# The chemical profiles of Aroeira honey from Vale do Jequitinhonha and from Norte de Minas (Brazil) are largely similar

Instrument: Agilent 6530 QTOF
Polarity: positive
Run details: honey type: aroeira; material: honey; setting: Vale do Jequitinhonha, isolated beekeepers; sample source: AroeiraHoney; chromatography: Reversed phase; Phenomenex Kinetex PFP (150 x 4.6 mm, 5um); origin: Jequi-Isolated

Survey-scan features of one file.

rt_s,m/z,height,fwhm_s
694,171.102,2.5e3,3
694,387.190,2.3e3,5
694,135.081,2.2e3,7
694,407.122,2.1e3,5
694,157.123,1.8e3,6
694,513.138,1.8e3,3
694,427.102,1.6e3,5
694,465.141,1.4e3,5
694,425.213,1.3e3,16
694,311.010,1.0e3,3
694,309.061,1.0e3,5
694,241.036,9.5e2,5
694,153.022,2.1e3,4
694,252.107,1.9e3,7
694,609.260,1.5e3,3
694,347.014,1.4e3,3
694,309.093,1.2e3,7
694,475.102,1.1e3,3
694,693.315,9.0e2,2
694,273.221,8.9e2,4
694,223.096,8.5e2,4
695,212.090,2.7e3,6
695,459.127,2.0e3,5
695,505.212,1.9e3,4
695,231.054,1.4e3,5
695,481.112,1.4e3,4
695,489.237,1.4e3,4
695,443.164,1.1e3,3
695,351.139,9.5e2,3
695,240.138,9.0e2,5
695,331.178,8.9e2,6
695,469.087,8.8e2,5
695,116.974,8.8e2,11
695,379.282,1.5e3,8
695,128.143,1.1e3,46
695,579.290,9.4e2,4
695,281.134,9.4e2,8
695,133.099,9.2e2,6
695,151.029,8.8e2,12
696,257.136,2.9e3,10
